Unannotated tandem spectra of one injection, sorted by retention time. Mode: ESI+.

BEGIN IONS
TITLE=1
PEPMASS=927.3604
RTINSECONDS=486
537.3938 999
538.3948 306
539.3932 119
413.2642 97
540.4032 42
END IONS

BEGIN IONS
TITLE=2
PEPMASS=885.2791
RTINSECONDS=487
495.2983 999
496.3033 535
413.2628 316
414.2703 68
301.1429 66
497.3028 48
226.9597 45
END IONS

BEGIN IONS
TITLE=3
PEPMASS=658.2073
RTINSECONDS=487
246.1482 999
292.1537 848
598.4059 833
274.1430 830
228.1380 459
426.2577 429
314.1371 417
486.2819 394
599.4163 393
256.1326 372
293.1567 330
374.1576 261
229.1431 236
546.2986 230
427.2622 227
201.1251 218
200.1408 215
487.2823 207
310.1670 206
202.1246 193
247.1367 184
219.1383 174
183.1115 163
547.3102 151
191.1462 131
294.1650 131
122.0732 127
230.1546 121
END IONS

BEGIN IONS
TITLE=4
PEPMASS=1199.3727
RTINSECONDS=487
219.1752 999
921.5842 950
900.6052 549
922.5801 485
415.1757 443
564.2275 408
730.3084 380
649.3170 373
923.6076 373
272.2111 345
923.5695 345
1163.6144 345
507.2332 331
658.4268 331
677.3514 331
703.4124 323
898.4753 323
899.6154 323
132.0511 316
226.9409 316
477.3319 316
546.3011 316
220.1819 309
621.3116 309
134.9948 302
454.2455 302
1135.2341 295
738.1527 288
END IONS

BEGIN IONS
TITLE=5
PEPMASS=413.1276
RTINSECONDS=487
189.0142 999
301.1392 534
171.0002 337
302.1420 326
411.3448 211
184.0339 190
199.0262 190
147.1107 183
325.9041 158
408.7654 150
117.0725 143
197.1103 132
190.0224 125
320.0203 118
371.1593 118
411.3044 118
141.9498 111
207.0259 107
305.8215 107
303.1306 104
410.3120 97
287.9065 90
171.1874 86
267.0207 86
283.2583 86
137.0044 72
308.1061 61
END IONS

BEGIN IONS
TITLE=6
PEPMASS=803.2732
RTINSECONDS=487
413.2643 999
414.2679 347
301.1385 176
189.0170 56
171.0045 55
END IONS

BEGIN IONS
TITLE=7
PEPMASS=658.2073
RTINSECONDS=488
598.4062 999
292.1541 987
246.1483 961
274.1423 909
486.2820 773
546.2991 613
426.2574 571
256.1320 538
228.1369 537
599.4058 482
374.1560 447
275.1473 431
314.1380 386
310.1659 375
219.1356 324
547.3014 296
247.1413 259
427.2650 259
230.1486 245
150.1269 240
145.0639 233
487.2835 233
216.0949 206
229.1272 200
293.1562 197
201.1270 195
159.0785 183
211.1145 169
END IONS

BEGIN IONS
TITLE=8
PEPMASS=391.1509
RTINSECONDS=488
149.0225 999
150.0233 149
121.0285 101
279.1541 65
227.9956 55
151.0302 54
111.0428 46
132.0827 44
95.8993 40
END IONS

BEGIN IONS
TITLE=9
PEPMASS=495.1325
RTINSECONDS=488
273.7986 999
391.2808 929
414.3049 894
251.0604 877
426.7899 859
492.4280 859
493.2047 824
170.9323 789
491.7878 736
158.9687 718
298.1578 649
330.7980 613
451.2331 578
142.0612 526
313.7881 508
467.3558 491
116.9950 473
317.9160 473
413.2523 473
267.7464 456
493.2983 403
231.0289 351
493.3471 315
275.1472 298
266.9947 88
END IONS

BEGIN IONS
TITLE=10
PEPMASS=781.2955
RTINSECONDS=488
413.2642 999
391.2775 594
414.2657 281
392.2803 186
301.1382 137
279.1552 113
415.2648 85
302.1418 66
393.2911 56
189.0114 52
END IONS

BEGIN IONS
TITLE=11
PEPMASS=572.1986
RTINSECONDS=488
248.1273 999
460.2647 716
202.1220 559
266.1375 547
512.3686 517
317.1739 489
400.2426 411
230.1177 283
220.1356 241
175.1114 204
461.2693 175
513.3688 168
174.1271 167
203.1256 147
288.1216 139
348.1406 136
267.1378 107
221.1317 102
249.1314 94
204.1323 85
460.3324 85
193.1217 73
147.0421 72
147.1166 61
298.3159 58
569.4329 56
105.9474 54
401.2461 54
END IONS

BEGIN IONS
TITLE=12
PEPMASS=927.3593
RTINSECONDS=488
537.3956 999
538.3903 528
539.3923 288
356.2356 198
925.6151 198
537.5104 180
185.9504 169
413.2560 169
877.6016 169
535.3900 162
230.1857 158
414.2698 158
798.5714 158
138.9425 147
537.9904 147
293.1750 144
393.2976 144
441.3023 144
306.1111 140
199.0795 137
316.1547 137
668.4778 137
764.3452 137
179.1020 133
298.9178 133
535.6985 133
572.4226 133
282.1740 129
END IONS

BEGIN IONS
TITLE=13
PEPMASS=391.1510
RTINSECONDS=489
149.0217 999
279.1528 284
150.0263 266
167.0353 237
281.1659 180
389.2805 130
117.0615 125
139.1393 123
280.1653 123
246.0271 112
97.8659 110
122.0293 110
108.0782 104
121.0237 104
136.9576 102
285.0459 99
347.1576 91
349.1481 83
150.9492 73
339.3295 63
200.1561 57
END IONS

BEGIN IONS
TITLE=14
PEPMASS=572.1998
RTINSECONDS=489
248.1272 999
202.1210 795
400.2436 722
460.2653 679
512.3667 634
266.1370 583
288.1178 275
461.2662 237
317.1706 229
401.2388 213
348.1385 212
175.1097 210
513.3696 208
220.1327 206
267.1411 162
249.1293 160
203.1252 148
230.1156 128
174.1279 94
289.1192 76
203.1064 74
176.1138 68
268.1352 65
174.0864 65
204.1319 64
231.1183 63
318.1749 61
184.1145 55
END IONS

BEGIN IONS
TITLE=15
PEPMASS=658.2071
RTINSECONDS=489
246.1489 999
274.1404 868
598.4019 657
486.2786 616
292.1531 587
426.2539 578
228.1331 516
599.4084 464
546.2971 430
201.1250 426
310.1645 426
247.1325 402
427.2511 366
256.1302 342
200.1435 335
538.3785 328
374.1535 314
173.0538 247
145.0604 226
229.1132 214
293.1560 214
314.1297 200
204.1366 195
151.1351 193
487.2781 162
184.8308 157
656.4741 157
488.2886 152
END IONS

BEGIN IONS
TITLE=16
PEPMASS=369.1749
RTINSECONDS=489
127.0366 999
99.0421 946
116.8592 271
327.1909 238
128.0425 223
356.7722 218
175.1497 194
329.1126 189
109.0237 179
195.0614 155
324.3136 150
282.2804 141
233.0385 131
324.2706 102
366.3544 97
129.0808 87
131.0939 63
END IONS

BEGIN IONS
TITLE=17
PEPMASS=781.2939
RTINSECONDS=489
413.2623 999
414.2652 756
391.2777 651
301.1389 277
392.2816 235
415.2715 193
279.1817 123
733.0101 117
177.0963 115
309.1790 113
153.1063 111
319.6922 111
417.3276 109
472.9347 107
360.3866 102
416.2646 98
304.9763 96
778.5680 92
344.1493 90
307.1176 88
311.0225 88
368.6814 88
371.1624 88
486.2808 86
639.4064 84
667.4323 82
140.8844 80
244.8329 80
END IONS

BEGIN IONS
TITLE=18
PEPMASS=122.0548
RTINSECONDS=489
107.0723 999
106.0647 345
108.0665 275
END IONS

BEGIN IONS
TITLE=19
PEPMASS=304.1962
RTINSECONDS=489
212.2326 999
184.1118 395
213.2427 325
114.9927 310
133.0816 232
302.1778 201
276.1611 116
END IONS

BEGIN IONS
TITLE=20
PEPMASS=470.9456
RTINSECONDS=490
172.1132 999
116.0497 477
140.8679 241
167.0732 236
288.0376 232
173.1167 210
286.0549 201
284.0219 196
286.0280 174
247.0145 170
254.9443 170
182.8931 165
337.1296 165
391.2549 161
469.3910 156
135.0034 152
228.0643 152
469.3241 152
269.0208 147
226.9715 129
362.2176 129
468.1770 116
449.1756 103
467.2257 94
175.7877 80
468.9568 80
468.3536 71
468.9051 45
END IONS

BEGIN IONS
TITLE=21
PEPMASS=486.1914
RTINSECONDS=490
374.2291 999
262.1022 263
375.2300 139
263.1058 116
464.0110 89
241.7296 82
257.7432 82
376.2306 80
244.0933 79
284.8187 75
168.0720 73
167.0646 71
346.6994 70
123.0654 68
264.1087 66
281.2893 66
171.1721 64
163.9995 61
285.1311 61
288.1199 59
98.1047 54
199.1053 52
486.1951 52
272.8976 50
324.0462 50
202.1329 45
145.0998 43
148.9902 43
END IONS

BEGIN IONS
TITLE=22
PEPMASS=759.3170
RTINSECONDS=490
391.2805 999
392.2870 272
757.5107 258
279.1600 123
756.5040 102
393.2892 87
277.0955 74
714.3809 74
261.1284 73
364.7919 68
532.2893 65
536.3365 65
715.3914 64
280.1589 63
393.3015 59
122.0936 58
316.1200 57
344.9820 57
563.4783 57
697.4511 57
757.0319 55
265.9550 54
431.9667 54
468.2867 54
530.3465 54
592.3950 54
624.3403 54
660.4707 54
END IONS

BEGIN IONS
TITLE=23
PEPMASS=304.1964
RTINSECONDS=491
212.2341 999
203.9678 355
184.1126 319
263.0327 270
213.2316 227
291.1005 202
247.1251 178
272.1058 178
198.1375 172
215.1136 110
145.0063 98
212.2653 98
END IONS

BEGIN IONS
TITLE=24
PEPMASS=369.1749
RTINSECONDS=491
127.0414 999
99.0463 572
324.3114 438
184.8939 382
216.0956 382
324.3401 303
366.4207 269
299.1594 202
318.0374 123
END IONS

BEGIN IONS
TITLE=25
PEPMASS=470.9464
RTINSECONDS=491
172.1138 999
116.0517 725
167.0800 250
469.2174 250
96.8726 245
173.1189 207
429.3233 207
391.2604 202
125.0561 197
190.0414 187
128.1419 183
286.0224 183
433.1174 178
284.0198 173
469.3792 173
246.1280 168
172.0743 159
225.1322 154
313.1651 149
174.1141 144
396.1613 139
423.9544 135
436.4250 130
469.3476 130
453.2742 125
131.0374 101
268.0044 101
385.1626 96
END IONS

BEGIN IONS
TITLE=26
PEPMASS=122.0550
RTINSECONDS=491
106.0636 999
107.0750 814
117.9920 54
END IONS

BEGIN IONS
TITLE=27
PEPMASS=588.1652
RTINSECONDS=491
585.4349 999
392.3083 805
554.8796 805
554.3875 791
122.0977 694
585.2471 680
349.1757 666
337.2261 652
555.3345 597
140.1418 569
403.1921 569
273.1800 555
586.3888 555
429.2780 513
545.3765 513
294.1750 500
365.3281 500
293.1654 486
574.5878 486
585.9117 486
586.2876 486
149.1288 472
584.3856 472
263.2361 458
310.3011 458
585.4927 430
240.1293 416
475.3116 416
END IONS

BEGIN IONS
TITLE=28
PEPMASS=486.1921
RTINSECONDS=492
374.2301 999
262.1045 244
375.2320 237
END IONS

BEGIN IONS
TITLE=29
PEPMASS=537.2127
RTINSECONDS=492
155.0751 999
384.9013 481
535.4008 462
129.9883 452
324.1898 405
331.1756 405
487.3372 405
340.8544 396
372.1542 396
535.3409 396
197.9781 386
369.2113 386
182.1466 377
305.1551 377
392.2811 377
369.1233 349
437.2948 349
184.8913 339
184.0263 330
343.7450 330
153.0874 320
388.3451 320
513.3387 320
233.8151 311
373.2300 311
325.0720 292
360.1466 264
407.2430 264
END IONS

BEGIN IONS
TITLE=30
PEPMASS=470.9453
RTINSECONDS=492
172.1147 999
116.0515 392
128.1418 264
358.2530 252
228.1136 202
148.1244 194
254.8471 182
429.2990 173
142.0712 169
469.2997 169
246.1251 165
308.0582 165
268.0256 161
184.8886 157
173.1153 140
286.0361 136
467.8220 136
468.4594 132
302.9930 124
468.3603 124
469.3946 116
124.9205 95
172.9763 78
268.7382 74
END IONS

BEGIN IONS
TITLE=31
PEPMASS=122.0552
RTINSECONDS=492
106.0658 999
107.0713 908
107.1352 415
108.0746 234
END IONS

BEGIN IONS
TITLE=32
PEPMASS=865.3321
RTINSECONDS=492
487.3723 999
684.4718 864
128.0632 756
205.1807 716
275.0887 716
625.3657 675
635.4500 648
357.1426 621
349.0941 608
554.4677 608
632.3582 594
836.1490 594
863.5494 594
818.2017 580
133.0754 567
522.9932 567
199.0802 554
226.9517 554
438.2484 554
718.5690 554
728.4462 554
808.5430 554
129.9861 540
325.2873 540
360.2108 540
633.5349 540
863.7096 540
371.1604 527
END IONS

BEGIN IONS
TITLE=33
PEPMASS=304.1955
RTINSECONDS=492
212.2375 999
177.8715 260
190.1294 260
260.1358 207
163.9818 181
213.2453 175
289.1278 170
222.1322 165
268.2979 165
118.8411 159
207.9956 154
END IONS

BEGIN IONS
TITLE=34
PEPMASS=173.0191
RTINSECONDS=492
145.0794 999
159.0927 670
103.0441 582
144.0756 472
158.0947 472
146.0966 384
116.0587 307
104.0471 252
160.1023 165
159.8261 55
END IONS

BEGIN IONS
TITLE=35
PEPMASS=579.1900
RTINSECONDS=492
577.3674 999
577.3788 903
467.2382 508
576.3920 497
576.8793 479
467.2725 400
511.3160 384
169.0748 361
336.1271 350
391.2766 339
353.1162 316
511.3700 310
179.0839 299
323.2266 276
211.0956 271
420.0869 260
281.3063 248
448.2630 243
465.2502 243
513.3145 243
522.3243 237
534.4571 231
551.1826 231
168.0695 226
173.1518 226
242.9633 220
362.2649 220
282.1782 214
END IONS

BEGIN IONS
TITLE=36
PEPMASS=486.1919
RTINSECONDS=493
374.2281 999
375.2307 302
262.1064 164
376.2328 132
373.9143 66
474.7649 61
265.0673 60
229.2238 56
320.2203 54
206.9089 52
244.0916 49
143.0143 48
263.3006 48
186.0838 47
232.0857 47
309.2291 47
134.9946 45
264.1248 45
166.1628 44
296.7509 44
325.2008 44
455.5014 44
129.9916 43
213.8311 43
329.7352 43
181.0815 42
375.2857 41
223.1030 40
END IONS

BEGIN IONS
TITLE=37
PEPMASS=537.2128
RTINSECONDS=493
369.2108 999
119.0949 709
363.0983 639
170.1788 627
311.1044 615
533.8677 615
423.2784 593
371.1600 546
276.7877 511
377.1812 488
378.3611 488
410.8048 488
500.3530 488
517.9615 488
125.1317 476
534.3644 476
382.8107 441
535.3955 441
313.1614 430
371.2827 430
519.2941 418
291.1581 407
308.2255 407
141.1355 395
201.8415 395
395.1873 395
218.2042 383
368.1217 383
END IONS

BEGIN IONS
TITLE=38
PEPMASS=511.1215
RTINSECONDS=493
236.1579 999
509.3730 982
404.2037 966
311.1185 868
129.9892 819
122.0892 786
471.0945 753
131.0716 720
301.6844 671
509.3011 671
263.7658 639
385.7603 639
450.3254 606
509.3371 606
96.9059 573
487.3058 573
507.5599 557
350.2288 540
361.1213 540
508.7533 540
116.0542 508
371.1446 491
508.3942 491
332.7926 458
272.1648 442
492.3406 442
508.2820 442
398.3906 426
END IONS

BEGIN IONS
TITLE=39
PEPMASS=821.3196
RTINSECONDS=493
818.6605 999
605.7028 647
432.3720 635
309.2256 564
625.3749 564
107.0753 553
355.2415 541
483.2590 541
721.4092 517
260.1387 505
291.1242 505
297.1488 505
156.0341 494
157.9869 494
414.8568 494
452.3296 494
718.4134 494
752.4746 494
184.0747 482
710.3966 482
246.1373 470
279.1337 470
357.1519 470
761.5209 470
504.4036 458
706.5180 458
307.1328 447
410.2684 447
END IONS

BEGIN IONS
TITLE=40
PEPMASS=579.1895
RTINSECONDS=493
577.3795 999
576.3871 756
575.4148 519
466.2477 453
465.2292 434
468.2863 427
560.0250 368
534.5715 348
206.1566 328
276.8373 315
281.1691 302
373.1492 302
498.2583 302
229.1003 296
240.9585 296
203.1074 289
301.8400 289
184.8841 282
519.2714 282
467.2481 276
481.2878 276
521.1689 276
356.1724 269
510.0785 269
524.3407 269
576.4505 269
140.1630 263
511.3110 263
END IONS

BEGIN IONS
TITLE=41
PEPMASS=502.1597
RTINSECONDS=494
255.1551 999
158.9590 941
312.2655 797
100.1317 738
454.3298 637
364.0964 608
499.3885 565
271.1643 550
448.1529 550
321.1220 536
499.4586 521
329.1897 492
499.3587 478
335.2302 463
463.2651 463
415.2785 449
421.8219 434
430.4663 420
499.3755 420
401.1205 391
404.1677 391
500.3530 362
273.1507 348
184.8857 333
185.1212 304
274.2373 275
484.2702 174
168.8934 159
END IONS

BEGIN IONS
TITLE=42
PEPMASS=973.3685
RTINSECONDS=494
970.7272 999
305.1017 891
689.4138 832
226.9526 715
913.6807 705
971.7272 666
359.1724 656
920.9611 656
243.0960 607
971.7169 607
801.5388 588
289.1073 578
971.6630 568
420.8822 558
505.1280 539
916.6898 529
730.5041 509
475.1249 500
175.0766 490
890.2722 490
277.1037 470
372.1768 470
691.4539 470
430.8958 460
287.0903 451
334.1082 451
390.9336 451
486.3681 451
END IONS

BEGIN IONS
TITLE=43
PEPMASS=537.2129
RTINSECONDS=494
458.2456 999
385.1588 920
522.3286 920
467.1934 901
493.3616 901
522.4468 901
209.1251 862
269.1297 862
281.0558 862
535.3359 862
188.0329 842
215.7563 842
504.3235 842
208.0529 822
369.1996 822
469.3469 822
96.0516 803
237.1194 803
256.2590 803
302.1238 803
495.3018 803
220.1107 783
321.1151 783
328.9769 783
380.2374 783
431.2515 764
312.1340 705
183.0905 685
END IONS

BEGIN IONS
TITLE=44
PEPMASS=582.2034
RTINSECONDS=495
579.3829 999
575.4565 870
495.2643 814
580.3858 814
570.5018 727
207.1008 628
158.9616 613
244.1306 613
579.2920 613
468.2695 599
115.1107 571
260.9324 571
473.1490 556
311.2854 542
467.2551 542
577.7649 542
311.1222 514
347.1592 514
521.3692 514
139.1141 500
283.2724 500
244.9617 485
307.7401 485
274.8509 471
427.3010 471
END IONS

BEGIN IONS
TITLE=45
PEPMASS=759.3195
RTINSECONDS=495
647.4493 999
293.1637 888
703.4417 814
700.4564 620
757.4656 610
213.0863 583
697.4493 564
528.3272 527
415.2098 500
532.2894 490
714.3798 490
757.4948 481
560.6802 472
692.4805 472
216.1307 453
397.1921 453
484.1172 453
241.0988 444
261.1221 435
341.0233 435
477.3229 425
515.3696 425
567.3496 425
134.9901 416
217.0856 416
244.1680 416
334.1691 416
536.3420 416
END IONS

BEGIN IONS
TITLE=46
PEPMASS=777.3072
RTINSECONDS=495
226.9539 999
775.5200 790
256.1449 732
303.1729 721
775.5423 709
205.1150 662
775.5071 662
666.4329 650
249.0764 627
380.1908 616
773.9846 593
285.0942 569
719.5142 569
717.3740 558
127.0449 546
224.0972 546
283.1015 546
774.5107 546
175.0691 523
193.0909 523
278.1006 511
454.2325 511
122.1003 488
311.1608 488
713.5409 488
460.1520 476
557.3157 476
566.6482 465
END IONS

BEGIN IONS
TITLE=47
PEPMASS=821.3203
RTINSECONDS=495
818.5336 999
706.5351 766
216.1366 752
541.3438 688
818.6347 674
226.9516 636
438.2791 636
512.3333 610
787.0403 610
819.6469 597
657.2574 558
308.1628 545
772.5677 545
388.1762 532
486.3532 532
594.4094 532
243.9503 519
320.1564 519
620.2939 519
436.2754 506
685.4489 506
786.5323 493
311.9371 480
369.1996 480
537.3779 480
734.9222 480
762.4828 480
534.7559 467
END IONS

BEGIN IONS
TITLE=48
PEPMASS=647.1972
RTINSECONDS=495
135.1150 999
235.1314 817
253.1318 817
645.4977 777
477.2142 716
288.1411 626
197.9667 555
263.1242 555
414.2532 555
535.2696 555
546.3473 535
218.1185 515
145.1022 494
264.1364 494
588.4100 494
281.1378 464
254.1452 454
240.9569 444
291.1173 444
490.3777 444
347.1746 434
403.2321 434
344.2505 424
591.4120 424
139.0742 414
226.9516 414
362.3101 414
162.9943 404
END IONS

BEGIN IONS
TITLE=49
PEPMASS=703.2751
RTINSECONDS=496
591.3825 999
479.2560 547
592.3875 298
480.2602 169
423.1914 157
593.3930 111
591.3173 93
405.1681 87
461.2538 76
405.1955 75
349.1138 71
367.1305 70
550.3450 59
226.9550 58
558.5745 57
701.4750 57
158.9662 56
462.2427 55
368.1594 54
686.2711 54
211.2194 53
349.2166 53
542.2911 53
505.0557 52
197.9775 51
520.3598 51
508.4429 50
699.4602 50
END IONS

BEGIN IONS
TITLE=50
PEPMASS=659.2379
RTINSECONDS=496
599.4401 999
269.1472 647
443.3193 612
547.3252 599
577.4521 586
333.1361 512
465.3285 495
335.1988 491
223.1405 425
418.2664 404
334.1251 386
493.3783 386
353.1999 382
381.2697 348
446.2402 343
463.2884 339
578.4573 339
600.4336 339
306.1339 317
417.2729 313
330.2265 308
306.1996 291
251.1334 287
600.5063 278
177.1365 269
488.3074 269
335.1217 261
133.1026 256
END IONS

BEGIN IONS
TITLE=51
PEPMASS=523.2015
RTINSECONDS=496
184.9098 999
184.8881 962
385.1775 906
521.2938 869
249.1437 851
156.1408 814
281.7063 814
499.1154 795
221.1509 703
251.0889 703
166.1703 685
519.8384 685
460.3689 666
291.1509 647
507.4336 629
336.1664 592
520.3171 592
355.1847 573
225.8730 555
488.3294 555
187.0350 536
270.3124 536
486.4488 536
514.1359 536
521.2364 536
283.7376 518
413.2767 500
373.1599 481
END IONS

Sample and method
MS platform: maXis
Run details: extract: methanol; method: Bruker maXis qTOF, C18, positive ESI, data-dependent MS/MS; run type: standard; material: 8,8-Dimethyl-10H-pyrano[2,3-f]chromen-2,9-dione
Study: Pretwick Phytochemical Library (NIH)
